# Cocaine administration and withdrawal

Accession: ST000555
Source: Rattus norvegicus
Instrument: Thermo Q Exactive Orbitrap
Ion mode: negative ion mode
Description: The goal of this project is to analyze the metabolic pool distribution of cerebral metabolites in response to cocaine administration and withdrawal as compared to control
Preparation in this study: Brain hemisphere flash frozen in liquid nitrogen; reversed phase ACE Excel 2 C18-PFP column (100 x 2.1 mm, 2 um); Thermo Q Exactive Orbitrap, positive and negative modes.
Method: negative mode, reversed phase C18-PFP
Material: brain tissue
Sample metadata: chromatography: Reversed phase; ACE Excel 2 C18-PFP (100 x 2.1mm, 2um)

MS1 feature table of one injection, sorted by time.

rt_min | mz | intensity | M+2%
5.76 | 685.6 | 3.2e4 | -
5.76 | 433.3 | 3.2e4 | -
5.76 | 811.6 | 3.1e4 | -
5.76 | 550.4 | 1.8e4 | -
5.76 | 790.6 | 1.6e4 | -
5.76 | 831.0 | 1.5e4 | -
5.76 | 917.1 | 1.3e4 | -
5.76 | 986.0 | 1.3e4 | -
5.76 | 637.7 | 1.3e4 | -
5.76 | 708.3 | 1.2e4 | -
5.76 | 615.7 | 1.2e4 | -
5.76 | 923.8 | 1.2e4 | -
5.76 | 653.5 | 1.1e4 | -
5.76 | 352.2 | 1.1e4 | -
5.76 | 970.6 | 8.8e3 | -
5.76 | 706.5 | 8.6e3 | -
5.76 | 823.0 | 5.5e3 | -
5.77 | 403.3 | 3.5e4 | -
5.77 | 554.4 | 2.1e4 | -
5.77 | 421.2 | 1.9e4 | -
5.77 | 387.4 | 1.6e4 | -
5.77 | 677.8 | 1.1e4 | -
5.77 | 823.9 | 7.3e3 | -
5.77 | 805.3 | 6.9e3 | -
5.77 | 670.9 | 6.0e3 | -
5.77 | 436.4 | 5.8e3 | -
5.77 | 406.3 | 4.3e4 | -
5.77 | 323.3 | 4.0e4 | -
5.77 | 239.2 | 3.2e4 | -
5.77 | 712.5 | 2.4e4 | -
5.77 | 373.5 | 1.9e4 | -
5.77 | 421.4 | 1.9e4 | -
5.77 | 501.4 | 1.8e4 | -
5.77 | 405.3 | 1.5e4 | -
5.77 | 633.7 | 1.4e4 | -
5.77 | 271.2 | 1.4e4 | -
5.77 | 553.7 | 1.3e4 | -
5.77 | 491.3 | 1.2e4 | -
5.77 | 872.4 | 1.2e4 | -
5.77 | 726.6 | 1.1e4 | -
